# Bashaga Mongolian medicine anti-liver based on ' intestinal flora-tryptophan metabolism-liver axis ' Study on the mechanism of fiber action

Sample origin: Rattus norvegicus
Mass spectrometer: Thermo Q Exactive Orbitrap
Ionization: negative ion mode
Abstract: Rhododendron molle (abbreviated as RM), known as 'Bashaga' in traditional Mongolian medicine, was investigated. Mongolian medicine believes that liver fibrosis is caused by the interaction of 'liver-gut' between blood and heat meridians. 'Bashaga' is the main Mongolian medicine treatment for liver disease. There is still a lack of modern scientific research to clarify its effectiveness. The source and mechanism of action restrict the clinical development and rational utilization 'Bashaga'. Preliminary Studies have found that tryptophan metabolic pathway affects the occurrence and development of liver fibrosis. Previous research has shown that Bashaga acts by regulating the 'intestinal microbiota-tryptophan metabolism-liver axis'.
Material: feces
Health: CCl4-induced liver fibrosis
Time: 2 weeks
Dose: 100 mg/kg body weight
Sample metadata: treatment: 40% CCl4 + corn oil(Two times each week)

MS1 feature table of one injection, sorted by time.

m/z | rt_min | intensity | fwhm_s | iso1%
525.3251 | 9.86 | 1.5e5 | 58 | -
532.3018 | 9.86 | 1.5e5 | 9 | -
582.2332 | 9.86 | 1.1e5 | 9 | -
463.3434 | 9.86 | 9.9e4 | 9 | -
398.2911 | 9.86 | 6.9e4 | 9 | -
225.1491 | 9.86 | 4.9e4 | 39 | -
417.3010 | 9.86 | 4.8e4 | 22 | -
260.9162 | 9.86 | 4.6e4 | 26 | -
523.3639 | 9.86 | 2.4e4 | 22 | -
538.3230 | 9.90 | 4.2e5 | 9 | -
475.3273 | 9.90 | 2.1e5 | 9 | -
459.3115 | 9.90 | 1.6e5 | 9 | 41
511.3050 | 9.90 | 1.5e5 | 9 | -
146.9225 | 9.90 | 1.0e5 | 15 | -
589.3018 | 9.90 | 6.8e4 | 9 | -
120.8954 | 9.90 | 6.0e4 | 76 | -
326.2698 | 9.90 | 4.7e4 | 13 | -
352.2854 | 9.90 | 4.6e4 | 9 | -
171.9459 | 9.90 | 4.4e4 | 24 | -
207.1020 | 9.90 | 4.2e4 | 22 | -
499.3091 | 9.90 | 3.6e4 | 33 | -
185.9253 | 9.90 | 3.3e4 | 17 | -
189.8502 | 9.90 | 3.2e4 | 65 | -
541.3196 | 9.90 | 2.8e4 | 13 | -
190.0137 | 9.90 | 2.6e4 | 17 | -
483.2730 | 9.90 | 2.3e4 | 30 | -
114.9328 | 9.93 | 3.7e5 | 106 | -
413.3057 | 9.93 | 3.6e5 | 9 | -
655.3382 | 9.93 | 2.5e5 | 9 | 36
283.2276 | 9.93 | 2.3e5 | 11 | 23
498.3435 | 9.93 | 1.9e5 | 26 | 28
469.2569 | 9.93 | 1.4e5 | 35 | 31
471.3246 | 9.93 | 1.0e5 | 9 | -
234.8194 | 9.93 | 9.4e4 | 52 | -
647.3615 | 9.93 | 9.2e4 | 24 | 40
466.3312 | 9.93 | 7.3e4 | 9 | -
557.3145 | 9.93 | 6.9e4 | 13 | -
535.2715 | 9.93 | 6.6e4 | 15 | -
481.3532 | 9.93 | 6.4e4 | 24 | -
116.9227 | 9.93 | 4.4e4 | 39 | -
415.1791 | 9.93 | 3.9e4 | 15 | -
343.8933 | 9.93 | 3.8e4 | 17 | -
358.8411 | 9.93 | 3.5e4 | 28 | -
235.8195 | 9.93 | 3.0e4 | 15 | -
503.3368 | 9.93 | 2.9e4 | 24 | -
165.9281 | 9.93 | 2.4e4 | 47 | -
192.9280 | 9.97 | 1.4e5 | 65 | -
328.9036 | 9.97 | 6.8e4 | 60 | -
148.9177 | 9.97 | 6.1e4 | 154 | -
435.3121 | 9.97 | 5.7e4 | 15 | -
211.9138 | 9.97 | 3.5e4 | 37 | -
525.2886 | 9.97 | 3.0e4 | 20 | -
313.2746 | 10.00 | 1.2e5 | 11 | -
209.9183 | 10.00 | 9.6e4 | 78 | -
163.8963 | 10.00 | 7.7e4 | 50 | -
396.8908 | 10.00 | 5.9e4 | 58 | -
509.3843 | 10.00 | 4.1e4 | 26 | -
489.2309 | 10.00 | 3.9e4 | 17 | -
299.9188 | 10.00 | 3.7e4 | 17 | -
236.8167 | 10.00 | 3.4e4 | 52 | -
603.4256 | 10.00 | 3.2e4 | 26 | -
112.9979 | 10.00 | 3.0e4 | 30 | -
277.9062 | 10.00 | 2.8e4 | 30 | -
398.2125 | 10.00 | 2.6e4 | 13 | -
159.9853 | 10.00 | 2.5e4 | 30 | -
473.2884 | 10.04 | 3.4e5 | 7 | 28
447.3478 | 10.04 | 1.9e5 | 11 | 32
468.2964 | 10.04 | 1.7e5 | 9 | -
194.9235 | 10.04 | 6.4e4 | 54 | -
116.9314 | 10.04 | 5.4e4 | 67 | -
275.9057 | 10.04 | 4.8e4 | 43 | -
496.3281 | 10.04 | 3.6e4 | 15 | -
465.3948 | 10.04 | 2.5e4 | 17 | -
505.2261 | 10.08 | 3.9e5 | 9 | 44
427.2827 | 10.08 | 3.8e5 | 11 | 32
312.2542 | 10.08 | 3.2e5 | 9 | -
490.2785 | 10.08 | 2.5e5 | 9 | -
499.2678 | 10.08 | 1.4e5 | 20 | 30
399.1838 | 10.08 | 1.1e5 | 13 | -
471.3475 | 10.08 | 7.8e4 | 22 | 48
513.2888 | 10.08 | 5.2e4 | 15 | -
413.8811 | 10.08 | 4.4e4 | 24 | -
113.9249 | 10.11 | 3.8e5 | 37 | -
401.1423 | 10.11 | 3.7e5 | 7 | 26
594.3771 | 10.11 | 3.3e5 | 13 | -
471.3106 | 10.11 | 3.0e5 | 9 | 31
297.2432 | 10.11 | 1.9e5 | 11 | 20
430.1447 | 10.11 | 1.5e5 | 7 | -
477.3584 | 10.11 | 4.9e4 | 13 | -
714.4702 | 10.11 | 4.8e4 | 15 | -
363.9099 | 10.11 | 4.1e4 | 58 | -
611.3668 | 10.11 | 3.7e4 | 11 | -
439.3787 | 10.11 | 3.1e4 | 35 | -
350.1252 | 10.11 | 2.8e4 | 15 | -
455.3166 | 10.15 | 3.4e5 | 9 | 29
453.1949 | 10.15 | 1.9e5 | 9 | -
490.3300 | 10.15 | 6.8e4 | 13 | -
523.3062 | 10.15 | 6.8e4 | 15 | -
493.2625 | 10.15 | 4.7e4 | 9 | -
367.9060 | 10.15 | 3.4e4 | 20 | -
333.1352 | 10.15 | 3.4e4 | 13 | -
479.3370 | 10.15 | 2.8e4 | 13 | -
391.3126 | 10.15 | 2.7e4 | 22 | -
215.9932 | 10.15 | 2.7e4 | 45 | -
537.3199 | 10.19 | 2.5e5 | 11 | 27
701.4309 | 10.19 | 2.2e5 | 9 | -
501.3431 | 10.19 | 1.5e5 | 9 | 37
619.2780 | 10.19 | 9.7e4 | 11 | -
146.9224 | 10.19 | 9.1e4 | 13 | -
295.9223 | 10.19 | 7.9e4 | 63 | -
415.2853 | 10.19 | 7.4e4 | 17 | -
115.9233 | 10.19 | 7.0e4 | 28 | -
615.3356 | 10.19 | 5.2e4 | 13 | -
235.8435 | 10.19 | 4.6e4 | 30 | -
345.8937 | 10.19 | 3.9e4 | 43 | -
117.9178 | 10.22 | 3.1e5 | 39 | -
577.3598 | 10.22 | 1.3e5 | 9 | -
115.9152 | 10.22 | 7.2e4 | 22 | -
191.1069 | 10.22 | 5.2e4 | 84 | -
494.3255 | 10.22 | 3.8e4 | 9 | -
539.1713 | 10.22 | 3.7e4 | 22 | -
447.3116 | 10.22 | 3.3e4 | 9 | -
227.9346 | 10.22 | 2.5e4 | 41 | -
469.3321 | 10.26 | 4.6e5 | 9 | -
406.1451 | 10.26 | 3.0e5 | 9 | -
444.3115 | 10.26 | 2.4e5 | 15 | 27
462.1202 | 10.26 | 2.0e5 | 7 | -
396.1162 | 10.26 | 1.8e5 | 9 | -
607.4577 | 10.26 | 1.1e5 | 52 | 44
316.7785 | 10.26 | 4.3e4 | 35 | -
117.0180 | 10.26 | 4.2e4 | 24 | -
330.8990 | 10.26 | 3.3e4 | 11 | -
629.4389 | 10.26 | 3.3e4 | 22 | -
112.9843 | 10.29 | 4.5e5 | 11 | -
545.3918 | 10.29 | 4.5e5 | 9 | -
354.1502 | 10.29 | 2.4e5 | 9 | -
407.2024 | 10.29 | 1.9e5 | 11 | -
461.3270 | 10.29 | 1.4e5 | 9 | -
411.1454 | 10.29 | 1.3e5 | 11 | -
391.3064 | 10.29 | 1.3e5 | 9 | -
459.3478 | 10.29 | 1.1e5 | 11 | -
225.2219 | 10.29 | 8.1e4 | 9 | -
422.2268 | 10.29 | 6.8e4 | 13 | -
329.1866 | 10.29 | 6.6e4 | 13 | -
342.8724 | 10.29 | 4.8e4 | 30 | -
116.8929 | 10.29 | 4.2e4 | 56 | -
310.8416 | 10.29 | 3.9e4 | 11 | -
118.9256 | 10.33 | 3.1e5 | 26 | -
385.1687 | 10.33 | 1.8e5 | 11 | -
340.2853 | 10.33 | 1.8e5 | 11 | -
609.4725 | 10.33 | 7.9e4 | 9 | -
421.2180 | 10.33 | 5.3e4 | 6 | -
536.3513 | 10.33 | 4.9e4 | 6 | -
473.3268 | 10.36 | 4.1e5 | 9 | -
623.4161 | 10.36 | 3.0e5 | 6 | 35
353.2308 | 10.36 | 2.6e5 | 9 | -
217.8533 | 10.36 | 1.6e5 | 71 | -
457.3320 | 10.36 | 1.2e5 | 9 | -
473.2905 | 10.36 | 6.9e4 | 9 | -
370.2206 | 10.36 | 6.6e4 | 13 | -
535.3483 | 10.36 | 6.6e4 | 11 | -
541.3162 | 10.36 | 3.9e4 | 9 | -
368.1657 | 10.36 | 3.8e4 | 11 | -
340.1707 | 10.36 | 3.7e4 | 11 | -
551.3351 | 10.36 | 3.6e4 | 28 | -
257.8564 | 10.36 | 3.5e4 | 28 | -
441.2315 | 10.40 | 1.7e5 | 15 | 23
257.8462 | 10.40 | 8.1e4 | 39 | -
214.8586 | 10.40 | 7.6e4 | 37 | -
415.3220 | 10.40 | 5.8e4 | 11 | -
254.8515 | 10.40 | 4.5e4 | 26 | -
213.0147 | 10.40 | 2.7e4 | 22 | -
129.9745 | 10.44 | 4.2e5 | 45 | -
326.2698 | 10.44 | 3.8e5 | 9 | -
356.1295 | 10.44 | 3.2e5 | 11 | 25
412.1043 | 10.44 | 2.3e5 | 9 | -
325.2171 | 10.44 | 2.3e5 | 9 | -
346.1005 | 10.44 | 2.2e5 | 11 | -
473.3635 | 10.44 | 2.1e5 | 11 | 31
325.1323 | 10.44 | 1.7e5 | 9 | -
463.2864 | 10.44 | 1.7e5 | 15 | 34
184.9150 | 10.44 | 1.4e5 | 88 | -
193.0861 | 10.44 | 1.1e5 | 99 | -
339.1265 | 10.44 | 1.1e5 | 13 | -
495.0392 | 10.44 | 9.9e4 | 13 | -
540.2176 | 10.44 | 9.6e4 | 13 | -
348.0978 | 10.44 | 9.5e4 | 9 | -
621.4362 | 10.44 | 9.4e4 | 15 | -
180.9721 | 10.44 | 9.3e4 | 50 | -
577.2759 | 10.44 | 8.3e4 | 7 | -
372.1243 | 10.44 | 7.6e4 | 13 | -
365.1401 | 10.44 | 7.5e4 | 26 | -
676.4906 | 10.44 | 5.8e4 | 28 | -
160.9344 | 10.44 | 5.7e4 | 35 | -
421.9420 | 10.44 | 3.8e4 | 21 | -
468.4137 | 10.44 | 3.6e4 | 13 | -
182.0063 | 10.44 | 3.6e4 | 11 | -
426.8011 | 10.44 | 3.4e4 | 28 | -
452.9225 | 10.44 | 3.4e4 | 26 | -
327.2903 | 10.47 | 1.6e5 | 11 | -
116.9324 | 10.47 | 1.0e5 | 9 | -
467.4101 | 10.47 | 6.8e4 | 52 | -
228.9046 | 10.47 | 5.4e4 | 19 | -
536.4037 | 10.47 | 4.1e4 | 19 | -
115.9533 | 10.47 | 3.7e4 | 15 | -
291.8754 | 10.47 | 3.5e4 | 41 | -
251.0001 | 10.47 | 3.5e4 | 26 | -
331.0249 | 10.47 | 3.3e4 | 28 | -
217.9788 | 10.47 | 2.7e4 | 17 | -
118.9255 | 10.51 | 3.5e5 | 26 | -
338.2701 | 10.51 | 2.0e5 | 9 | 14
386.2908 | 10.51 | 1.8e5 | 13 | -
106.0397 | 10.51 | 1.4e5 | 9 | -
431.3162 | 10.51 | 1.4e5 | 19 | -
565.3586 | 10.51 | 9.1e4 | 11 | -
218.8520 | 10.51 | 4.7e4 | 41 | -
397.0778 | 10.51 | 4.7e4 | 19 | -
338.7607 | 10.51 | 4.6e4 | 24 | -
202.8565 | 10.51 | 4.3e4 | 21 | -
427.2152 | 10.51 | 3.9e4 | 15 | -
265.0564 | 10.51 | 3.5e4 | 15 | -
347.2242 | 10.51 | 3.1e4 | 24 | -
215.9932 | 10.51 | 3.0e4 | 13 | -
475.3429 | 10.54 | 9.2e4 | 6 | -
378.3013 | 10.54 | 7.5e4 | 9 | -
238.8351 | 10.54 | 5.0e4 | 32 | -
180.8392 | 10.54 | 4.6e4 | 39 | -
377.1059 | 10.54 | 3.8e4 | 37 | -
323.9091 | 10.54 | 3.6e4 | 24 | -
714.5060 | 10.54 | 3.6e4 | 13 | -
200.8507 | 10.54 | 3.5e4 | 43 | -
137.0092 | 10.54 | 3.3e4 | 17 | -
299.1585 | 10.54 | 3.2e4 | 11 | -
456.8388 | 10.54 | 3.1e4 | 39 | -
256.8460 | 10.58 | 2.9e5 | 56 | -
267.9277 | 10.58 | 1.9e5 | 62 | -
284.8409 | 10.58 | 1.5e5 | 51 | 29
327.2326 | 10.58 | 1.3e5 | 6 | -
359.8625 | 10.58 | 6.6e4 | 36 | -
425.1628 | 10.58 | 5.6e4 | 9 | -
366.3009 | 10.58 | 5.4e4 | 9 | -
306.8230 | 10.58 | 5.2e4 | 41 | -
338.0006 | 10.58 | 4.9e4 | 26 | -
251.0922 | 10.58 | 3.6e4 | 60 | -
326.9191 | 10.58 | 3.6e4 | 13 | -
367.9063 | 10.58 | 3.4e4 | 9 | -
216.9439 | 10.58 | 3.1e4 | 24 | -
352.9054 | 10.58 | 3.1e4 | 13 | -
419.3171 | 10.62 | 1.1e5 | 9 | -
447.3477 | 10.62 | 1.1e5 | 9 | -
365.2306 | 10.62 | 9.9e4 | 9 | -
357.1734 | 10.62 | 6.3e4 | 9 | -
274.8852 | 10.62 | 6.1e4 | 24 | -
469.9127 | 10.62 | 5.4e4 | 30 | -
382.1306 | 10.62 | 4.7e4 | 15 | -
238.9313 | 10.62 | 4.2e4 | 32 | -
214.9527 | 10.62 | 4.0e4 | 9 | -
378.7534 | 10.62 | 3.5e4 | 19 | -
275.9378 | 10.62 | 3.5e4 | 11 | -
117.9315 | 10.62 | 3.3e4 | 26 | -
411.8962 | 10.62 | 3.2e4 | 28 | -
331.9720 | 10.62 | 2.5e4 | 28 | -
299.2589 | 10.65 | 2.8e5 | 6 | -
399.1841 | 10.65 | 2.6e5 | 9 | -
433.3320 | 10.65 | 1.6e5 | 13 | -
118.8984 | 10.65 | 1.1e5 | 11 | -
397.1683 | 10.65 | 9.3e4 | 11 | -
388.2853 | 10.65 | 8.8e4 | 15 | -
459.3481 | 10.65 | 7.8e4 | 11 | -
321.0433 | 10.65 | 5.8e4 | 15 | -
174.0009 | 10.65 | 5.3e4 | 9 | -
116.9606 | 10.65 | 5.3e4 | 41 | -
322.9760 | 10.65 | 5.3e4 | 47 | -
233.0063 | 10.65 | 5.1e4 | 51 | -
535.3090 | 10.65 | 5.0e4 | 17 | -
430.2988 | 10.65 | 4.5e4 | 9 | -
316.0184 | 10.65 | 4.4e4 | 67 | -
590.4498 | 10.65 | 4.2e4 | 6 | -
760.5182 | 10.65 | 3.5e4 | 17 | -
198.9331 | 10.65 | 3.3e4 | 19 | -
142.0399 | 10.65 | 3.2e4 | 28 | -
316.9207 | 10.65 | 3.0e4 | 6 | -
537.9000 | 10.65 | 3.0e4 | 36 | -
427.2980 | 10.69 | 3.5e5 | 9 | -
454.3173 | 10.69 | 1.4e5 | 9 | -
116.9231 | 10.69 | 9.3e4 | 60 | -
371.9039 | 10.69 | 5.1e4 | 17 | -
457.3645 | 10.72 | 2.1e5 | 11 | -
438.1201 | 10.72 | 1.4e5 | 6 | -
333.9381 | 10.72 | 1.3e5 | 54 | -
197.9623 | 10.72 | 1.2e5 | 36 | -
477.3038 | 10.72 | 1.1e5 | 24 | -
497.2938 | 10.72 | 1.1e5 | 15 | -
418.9153 | 10.72 | 6.5e4 | 26 | -
302.9569 | 10.72 | 6.4e4 | 28 | -
212.9102 | 10.72 | 6.1e4 | 47 | -
174.8862 | 10.72 | 6.1e4 | 47 | -
517.0752 | 10.72 | 2.4e4 | 11 | -
117.9177 | 10.76 | 4.8e5 | 34 | -
474.3537 | 10.76 | 2.7e5 | 11 | -
116.9297 | 10.76 | 2.4e5 | 17 | -
466.3073 | 10.76 | 2.4e5 | 118 | -
115.9232 | 10.76 | 2.3e5 | 58 | -
589.4468 | 10.76 | 1.3e5 | 47 | -
253.1442 | 10.76 | 1.3e5 | 84 | -
350.9279 | 10.76 | 1.0e5 | 69 | -
323.8132 | 10.76 | 9.5e4 | 30 | -
475.2515 | 10.76 | 8.1e4 | 9 | -
438.9316 | 10.76 | 7.5e4 | 13 | -
486.9025 | 10.76 | 3.5e4 | 28 | -
335.9151 | 10.76 | 3.2e4 | 30 | -
196.0247 | 10.76 | 3.2e4 | 19 | -
360.9158 | 10.76 | 2.9e4 | 43 | -
152.8855 | 10.76 | 2.8e4 | 24 | -
255.9216 | 10.76 | 2.7e4 | 36 | -
112.9978 | 10.76 | 2.4e4 | 26 | -
314.9325 | 10.76 | 2.3e4 | 36 | -
137.0232 | 10.79 | 1.7e5 | 73 | -
115.9150 | 10.79 | 1.1e5 | 30 | -
185.9679 | 10.79 | 7.7e4 | 28 | -
129.0179 | 10.79 | 6.7e4 | 17 | -
149.0093 | 10.79 | 5.7e4 | 17 | -
119.0237 | 10.79 | 2.5e4 | 30 | -
519.0723 | 10.79 | 2.3e4 | 13 | -
352.2852 | 10.83 | 2.4e5 | 9 | -
422.1320 | 10.83 | 6.8e4 | 6 | -
389.3060 | 10.83 | 6.7e4 | 6 | -
171.0654 | 10.83 | 4.4e4 | 15 | -
424.1282 | 10.83 | 4.2e4 | 11 | -
506.9193 | 10.83 | 2.5e4 | 21 | -
461.3633 | 10.87 | 1.6e5 | 15 | -
511.2738 | 10.87 | 7.1e4 | 21 | -
136.8617 | 10.87 | 5.5e4 | 19 | -
700.3210 | 10.87 | 5.2e4 | 9 | -
102.9554 | 10.87 | 3.1e4 | 60 | -
360.1164 | 10.90 | 1.7e5 | 6 | -
254.9884 | 10.90 | 1.5e5 | 95 | -
509.0549 | 10.90 | 1.3e5 | 6 | -
263.9849 | 10.90 | 9.1e4 | 24 | -
461.3272 | 10.90 | 7.1e4 | 13 | -
370.1449 | 10.90 | 6.8e4 | 13 | -
471.3475 | 10.90 | 6.3e4 | 34 | -
452.9226 | 10.90 | 5.4e4 | 15 | -
527.3038 | 10.90 | 4.8e4 | 28 | -
213.0146 | 10.90 | 4.1e4 | 23 | -
455.9217 | 10.90 | 3.9e4 | 24 | -
342.8724 | 10.90 | 3.8e4 | 19 | -
339.1477 | 10.94 | 2.3e5 | 8 | -
129.0123 | 10.94 | 6.5e4 | 47 | -
157.9696 | 10.94 | 5.4e4 | 19 | -
199.9108 | 10.94 | 5.3e4 | 26 | -
533.2910 | 10.94 | 5.1e4 | 32 | -
541.3195 | 10.94 | 4.4e4 | 28 | -
421.9415 | 10.94 | 4.4e4 | 15 | -
803.5126 | 10.94 | 4.1e4 | 8 | -
119.9456 | 10.97 | 1.8e5 | 94 | -
221.0813 | 10.97 | 1.5e5 | 131 | -
663.3562 | 10.97 | 1.3e5 | 21 | 54
237.0611 | 10.97 | 1.2e5 | 26 | -
279.0093 | 10.97 | 1.1e5 | 69 | -
178.8426 | 10.97 | 1.1e5 | 21 | -
431.1926 | 10.97 | 1.0e5 | 19 | -
129.0180 | 10.97 | 1.0e5 | 11 | -
381.3371 | 10.97 | 8.2e4 | 13 | -
399.1839 | 10.97 | 8.1e4 | 17 | -
312.1718 | 10.97 | 8.1e4 | 21 | -
331.9726 | 10.97 | 5.0e4 | 21 | -
120.8954 | 10.97 | 4.9e4 | 15 | -
440.2503 | 10.97 | 4.9e4 | 21 | -
609.4718 | 10.97 | 4.7e4 | 15 | -
129.0058 | 10.97 | 4.6e4 | 8 | -
303.0302 | 10.97 | 4.5e4 | 15 | -
347.2255 | 10.97 | 2.6e4 | 32 | -
306.9186 | 10.97 | 2.6e4 | 17 | -
248.9601 | 11.01 | 2.3e5 | 49 | -
181.0708 | 11.01 | 2.2e5 | 93 | -
521.3820 | 11.01 | 1.7e5 | 21 | 43
400.1284 | 11.01 | 1.7e5 | 6 | -
194.9050 | 11.01 | 1.6e5 | 24 | -
285.9667 | 11.01 | 1.5e5 | 49 | -
316.9475 | 11.01 | 1.3e5 | 64 | -
395.1524 | 11.01 | 1.3e5 | 9 | -
160.9344 | 11.01 | 1.2e5 | 17 | -
370.9442 | 11.01 | 1.2e5 | 58 | -
671.4363 | 11.01 | 1.1e5 | 13 | -
627.4101 | 11.01 | 1.1e5 | 13 | -
781.3041 | 11.01 | 1.0e5 | 9 | -
121.9428 | 11.01 | 9.1e4 | 39 | -
209.0660 | 11.01 | 9.0e4 | 45 | -
384.9350 | 11.01 | 8.9e4 | 9 | -
346.9966 | 11.01 | 7.9e4 | 36 | -
216.9439 | 11.01 | 6.7e4 | 15 | -
538.3723 | 11.01 | 6.5e4 | 19 | -
180.8391 | 11.01 | 6.4e4 | 11 | -
715.4629 | 11.01 | 6.3e4 | 17 | -
198.9332 | 11.01 | 2.7e4 | 21 | -
566.3542 | 11.04 | 3.5e5 | 6 | -
195.9967 | 11.04 | 2.9e5 | 73 | -
455.2104 | 11.04 | 2.3e5 | 9 | -
458.2941 | 11.04 | 1.8e5 | 6 | -
